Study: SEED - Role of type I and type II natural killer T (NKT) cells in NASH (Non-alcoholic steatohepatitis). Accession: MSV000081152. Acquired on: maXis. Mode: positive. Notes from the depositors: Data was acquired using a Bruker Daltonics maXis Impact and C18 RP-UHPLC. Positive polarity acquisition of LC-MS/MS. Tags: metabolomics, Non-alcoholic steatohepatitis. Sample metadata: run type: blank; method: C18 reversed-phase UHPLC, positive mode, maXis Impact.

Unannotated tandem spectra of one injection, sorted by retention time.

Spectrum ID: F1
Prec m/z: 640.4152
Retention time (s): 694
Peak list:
87.0447 | 75
158.9666 | 124
163.0002 | 56
203.1277 | 58
226.9551 | 90
298.9785 | 65
311.2956 | 63
617.4182 | 113
617.9158 | 98
618.4111 | 55
638.6163 | 60
640.4162 | 1000
$$$$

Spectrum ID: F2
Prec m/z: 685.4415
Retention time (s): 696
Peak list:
90.9782 | 37
158.9666 | 37
216.9262 | 43
226.9529 | 62
665.4688 | 19
666.7861 | 29
667.1206 | 24
667.7867 | 22
683.4495 | 36
685.4393 | 1000
$$$$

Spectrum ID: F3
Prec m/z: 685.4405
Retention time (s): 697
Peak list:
87.0442 | 15
133.0876 | 18
158.9663 | 37
216.9230 | 52
226.9525 | 71
243.9424 | 16
496.2695 | 17
667.4584 | 18
683.4650 | 24
685.4406 | 1000
$$$$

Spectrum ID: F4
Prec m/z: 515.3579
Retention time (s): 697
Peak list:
90.9780 | 86
107.9683 | 37
158.9688 | 102
226.9567 | 86
243.9456 | 45
469.3178 | 59
515.3586 | 1000
$$$$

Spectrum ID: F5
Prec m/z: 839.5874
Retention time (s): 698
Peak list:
87.0451 | 374
117.0925 | 134
145.0885 | 130
158.9673 | 103
200.1222 | 197
203.1307 | 299
216.9297 | 103
226.9536 | 1000
229.1441 | 153
233.1796 | 76
258.1663 | 140
261.1714 | 84
294.9424 | 100
319.2179 | 144
341.1973 | 74
362.9284 | 229
417.2502 | 90
430.9180 | 284
684.4625 | 78
782.8511 | 94
821.8942 | 105
836.5456 | 81
$$$$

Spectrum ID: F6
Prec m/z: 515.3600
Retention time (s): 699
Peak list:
90.9761 | 96
107.9674 | 73
158.9665 | 104
226.9558 | 137
243.9467 | 39
469.3203 | 61
513.3391 | 76
515.3579 | 1000
$$$$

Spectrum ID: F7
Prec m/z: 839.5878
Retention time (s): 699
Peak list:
87.0454 | 637
117.0930 | 69
145.0887 | 115
158.9645 | 166
175.1346 | 82
200.1261 | 230
203.1293 | 179
226.9544 | 1000
229.1469 | 67
255.1598 | 76
258.1594 | 69
261.1725 | 134
294.9428 | 79
362.9281 | 419
417.2502 | 150
430.9161 | 193
475.2954 | 73
765.4856 | 91
821.5546 | 80
821.8854 | 75
825.5666 | 87
826.2321 | 65
$$$$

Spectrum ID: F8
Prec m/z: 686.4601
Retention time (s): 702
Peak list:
81.0329 | 28
87.0453 | 97
158.9690 | 33
200.1225 | 43
203.1312 | 55
216.9245 | 26
226.9543 | 60
243.9437 | 28
481.3155 | 27
649.4097 | 20
670.7813 | 18
671.1168 | 27
671.4521 | 22
683.4620 | 63
683.9523 | 22
684.4621 | 21
686.4573 | 1000
$$$$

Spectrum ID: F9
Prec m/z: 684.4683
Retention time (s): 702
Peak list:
87.0446 | 1000
133.0860 | 240
145.0877 | 256
158.9667 | 445
175.1323 | 242
200.1243 | 268
203.1301 | 648
216.9256 | 226
226.9504 | 389
243.9424 | 177
258.1689 | 210
261.1700 | 280
510.3297 | 187
539.8489 | 235
591.3725 | 191
670.7958 | 303
671.1260 | 350
$$$$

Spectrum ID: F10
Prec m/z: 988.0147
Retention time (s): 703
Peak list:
95.0856 | 42
226.9558 | 61
283.2663 | 134
309.2819 | 1000
310.2851 | 250
964.3265 | 46
964.6687 | 77
965.0024 | 62
965.3419 | 66
965.6669 | 58
985.0078 | 58
985.3557 | 75
985.6830 | 43
986.0010 | 105
986.3658 | 49
988.0189 | 467
$$$$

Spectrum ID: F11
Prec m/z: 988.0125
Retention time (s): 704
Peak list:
133.0883 | 43
226.9514 | 50
265.2551 | 72
283.2638 | 136
284.2729 | 43
309.2816 | 1000
310.2845 | 234
311.2917 | 48
362.9301 | 48
964.3279 | 49
964.6736 | 135
965.0035 | 76
985.0023 | 40
985.3602 | 45
985.6849 | 46
986.0191 | 58
986.3489 | 91
988.0139 | 458
$$$$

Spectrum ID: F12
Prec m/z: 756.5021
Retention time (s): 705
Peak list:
87.0451 | 113
158.9655 | 72
216.9246 | 106
226.9530 | 325
320.8638 | 56
352.8953 | 57
727.4767 | 46
754.1827 | 52
756.4996 | 1000
$$$$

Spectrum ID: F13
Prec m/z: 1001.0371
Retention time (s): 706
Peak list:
226.9560 | 122
265.2539 | 124
309.2816 | 1000
310.2850 | 230
979.0101 | 85
979.3438 | 79
979.6782 | 132
980.0106 | 64
$$$$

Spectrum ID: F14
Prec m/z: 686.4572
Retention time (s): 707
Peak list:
87.0447 | 96
107.9650 | 15
158.9656 | 34
200.1239 | 18
203.1315 | 37
226.9564 | 20
261.1713 | 18
341.1948 | 16
417.2541 | 19
452.2883 | 23
475.2918 | 18
533.3311 | 21
591.3740 | 14
649.4182 | 15
655.4556 | 15
670.7822 | 42
671.1196 | 31
671.4620 | 19
683.4408 | 21
684.4540 | 18
684.9510 | 18
686.4575 | 1000
$$$$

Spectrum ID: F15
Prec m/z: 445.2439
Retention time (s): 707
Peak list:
90.9775 | 86
107.9691 | 47
158.9665 | 117
199.0788 | 44
226.9526 | 63
341.1980 | 97
399.2385 | 272
400.2435 | 43
443.3075 | 168
443.3321 | 173
445.2431 | 1000
$$$$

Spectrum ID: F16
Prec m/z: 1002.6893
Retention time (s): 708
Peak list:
226.9545 | 167
247.2460 | 61
265.2567 | 47
283.2657 | 73
309.2814 | 1000
310.2857 | 162
979.0094 | 78
979.3405 | 124
979.6838 | 72
980.0191 | 103
980.3453 | 42
1000.7078 | 49
1002.6922 | 574
$$$$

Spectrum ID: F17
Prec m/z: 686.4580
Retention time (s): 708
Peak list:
81.0308 | 21
87.0449 | 82
115.0754 | 14
117.0923 | 14
203.1305 | 38
216.9252 | 20
226.9547 | 33
229.1448 | 22
261.1719 | 28
359.2109 | 13
417.2492 | 18
475.2903 | 31
510.3264 | 15
568.3675 | 16
626.4136 | 14
670.7915 | 20
671.1129 | 23
671.4491 | 21
683.4498 | 13
683.9570 | 12
686.4570 | 1000
$$$$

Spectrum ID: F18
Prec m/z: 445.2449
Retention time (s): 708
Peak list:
90.9781 | 140
107.9672 | 65
158.9661 | 93
199.0728 | 64
226.9553 | 65
399.2399 | 257
400.2428 | 86
443.2973 | 92
443.3329 | 252
445.2428 | 1000
$$$$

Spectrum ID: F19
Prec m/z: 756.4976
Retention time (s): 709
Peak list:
87.0436 | 109
90.9767 | 121
131.0362 | 142
158.9645 | 179
203.1324 | 59
216.9257 | 77
226.9541 | 145
753.5161 | 60
754.5068 | 59
756.4959 | 1000
$$$$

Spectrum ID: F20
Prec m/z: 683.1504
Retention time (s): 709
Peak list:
87.0458 | 1000
117.0940 | 109
145.0868 | 127
158.9652 | 234
175.1351 | 132
200.1244 | 135
203.1294 | 139
216.9246 | 165
226.9536 | 275
229.1441 | 190
258.1657 | 126
261.1712 | 202
394.2498 | 102
417.2450 | 132
418.2596 | 123
423.2661 | 109
475.2849 | 114
655.4392 | 129
671.1351 | 226
671.4562 | 173
671.7964 | 113
679.4667 | 103
$$$$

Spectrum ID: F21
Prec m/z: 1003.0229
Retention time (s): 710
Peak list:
226.9530 | 173
265.2571 | 52
283.2646 | 54
309.2820 | 1000
310.2845 | 236
311.2892 | 43
362.9272 | 74
430.9162 | 59
877.5906 | 53
979.0037 | 66
979.3369 | 189
979.6848 | 140
980.0216 | 74
980.6804 | 49
1001.0421 | 46
1001.3607 | 50
1003.0270 | 587
$$$$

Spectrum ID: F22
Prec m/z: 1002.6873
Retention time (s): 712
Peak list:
226.9531 | 148
265.2543 | 85
283.2667 | 78
309.2809 | 1000
310.2846 | 173
362.9263 | 60
430.9081 | 50
877.6033 | 47
978.9989 | 69
979.3434 | 171
979.6698 | 113
980.0178 | 64
980.3409 | 51
999.6778 | 57
1000.6985 | 41
1001.0407 | 48
1002.6882 | 528
$$$$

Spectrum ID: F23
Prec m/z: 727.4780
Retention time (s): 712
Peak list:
87.0447 | 153
158.9684 | 76
203.1309 | 66
216.9251 | 157
218.9246 | 150
226.9542 | 264
252.8776 | 52
685.4067 | 49
705.4691 | 66
706.1449 | 89
724.8177 | 220
725.1536 | 233
725.4838 | 208
725.8192 | 128
727.4758 | 1000
$$$$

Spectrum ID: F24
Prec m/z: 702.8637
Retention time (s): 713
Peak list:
90.9767 | 92
158.9657 | 239
226.9530 | 1000
227.9556 | 46
294.9374 | 79
362.9272 | 96
669.4274 | 44
669.9415 | 44
699.4595 | 153
699.9577 | 98
$$$$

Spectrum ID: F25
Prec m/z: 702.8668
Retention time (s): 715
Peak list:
87.0449 | 82
90.9778 | 61
158.9674 | 142
226.9536 | 1000
227.9581 | 51
294.9409 | 116
362.9307 | 118
430.9122 | 46
699.4557 | 100
699.9744 | 40
700.4774 | 45
$$$$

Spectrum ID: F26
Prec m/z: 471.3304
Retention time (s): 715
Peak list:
135.0042 | 41
184.8918 | 48
471.3319 | 1000
$$$$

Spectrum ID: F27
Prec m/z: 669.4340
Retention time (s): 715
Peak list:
87.0449 | 141
90.9777 | 216
158.9661 | 455
226.9537 | 947
298.9689 | 57
362.9265 | 84
646.4404 | 97
666.7781 | 230
667.1038 | 361
667.4542 | 175
667.7726 | 87
669.4328 | 1000
$$$$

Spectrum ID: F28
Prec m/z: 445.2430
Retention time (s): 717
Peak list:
90.9784 | 182
107.9675 | 97
158.9657 | 50
175.0352 | 50
175.9544 | 76
341.1905 | 50
399.2389 | 356
400.2381 | 90
443.2997 | 135
443.3372 | 130
445.2403 | 1000
$$$$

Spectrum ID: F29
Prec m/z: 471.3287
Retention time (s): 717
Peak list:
90.9767 | 50
132.9889 | 59
135.0022 | 52
158.9661 | 39
471.3315 | 1000
$$$$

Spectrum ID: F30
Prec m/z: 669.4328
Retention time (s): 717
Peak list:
87.0442 | 98
90.9783 | 140
158.9652 | 258
226.9536 | 759
227.9578 | 45
294.9415 | 47
362.9276 | 75
646.9293 | 46
666.7705 | 186
667.1071 | 141
667.3417 | 37
667.4344 | 121
667.8079 | 37
669.4322 | 1000
$$$$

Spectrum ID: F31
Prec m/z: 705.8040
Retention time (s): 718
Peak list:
87.0456 | 98
90.9788 | 45
158.9660 | 194
200.1258 | 36
203.1296 | 56
216.9270 | 32
226.9539 | 634
261.1701 | 35
362.9325 | 87
533.3349 | 28
669.4407 | 28
669.9450 | 27
686.4653 | 26
690.1301 | 38
690.4630 | 37
690.7916 | 26
705.8057 | 1000
$$$$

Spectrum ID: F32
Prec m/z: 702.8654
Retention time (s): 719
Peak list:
87.0448 | 227
90.9756 | 43
158.9672 | 115
203.1306 | 74
226.9538 | 1000
227.9568 | 71
258.1683 | 53
294.9385 | 53
362.9282 | 117
417.2432 | 53
430.9138 | 42
475.2900 | 51
669.4406 | 48
690.1323 | 84
690.4645 | 64
699.4553 | 165
699.9581 | 54
$$$$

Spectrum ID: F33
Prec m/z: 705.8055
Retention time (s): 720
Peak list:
87.0457 | 153
90.9775 | 30
158.9655 | 57
203.1290 | 40
216.9218 | 24
226.9538 | 335
227.9577 | 20
229.1466 | 29
258.1689 | 29
261.1732 | 40
294.9414 | 25
362.9300 | 70
417.2435 | 29
430.9132 | 28
457.2809 | 20
568.3698 | 21
649.4230 | 22
669.9394 | 22
690.1411 | 30
690.4738 | 39
691.1324 | 21
705.8043 | 1000
$$$$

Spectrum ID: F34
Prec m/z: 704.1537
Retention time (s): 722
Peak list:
81.0314 | 44
87.0451 | 400
90.9783 | 104
117.0914 | 52
158.9650 | 176
200.1256 | 112
203.1299 | 132
226.9535 | 1000
227.9594 | 49
229.1467 | 48
233.1770 | 60
261.1601 | 46
362.9290 | 137
417.2513 | 64
423.2643 | 47
430.9197 | 46
475.2907 | 62
533.3289 | 63
649.4118 | 47
690.1318 | 111
690.4716 | 64
690.8055 | 88
$$$$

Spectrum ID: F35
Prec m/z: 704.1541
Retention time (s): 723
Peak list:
87.0454 | 542
88.0482 | 73
90.9785 | 158
117.0910 | 93
158.9651 | 399
200.1206 | 122
200.9556 | 84
203.1311 | 129
226.9122 | 65
226.9531 | 1000
229.1431 | 70
261.1714 | 128
319.2099 | 74
362.9273 | 118
417.2482 | 86
430.9189 | 110
475.2892 | 104
534.3331 | 63
669.4332 | 84
690.1420 | 93
690.4669 | 178
690.7979 | 83
$$$$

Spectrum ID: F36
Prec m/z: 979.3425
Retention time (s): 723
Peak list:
95.0878 | 57
133.0842 | 46
226.9532 | 160
265.2571 | 104
283.2659 | 316
284.2670 | 85
309.2813 | 1000
310.2811 | 228
311.2988 | 67
420.8825 | 47
430.9148 | 45
955.9883 | 63
956.3506 | 80
956.6787 | 52
959.0024 | 52
977.6846 | 48
979.3430 | 811
$$$$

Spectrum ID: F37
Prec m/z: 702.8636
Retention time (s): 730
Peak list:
87.0452 | 148
90.9779 | 87
158.9653 | 258
203.1298 | 52
216.9227 | 42
226.9533 | 1000
227.9557 | 50
362.9296 | 167
430.9143 | 56
699.4565 | 81
$$$$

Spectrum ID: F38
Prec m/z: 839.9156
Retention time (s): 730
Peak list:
87.0431 | 53
158.9657 | 153
226.9536 | 1000
294.9384 | 122
362.9264 | 408
363.9256 | 42
430.9139 | 326
481.3099 | 48
498.9034 | 95
566.8854 | 74
$$$$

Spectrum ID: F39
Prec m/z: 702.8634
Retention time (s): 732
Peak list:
90.9774 | 56
158.9663 | 199
226.9532 | 1000
294.9398 | 63
362.9270 | 156
430.9158 | 86
$$$$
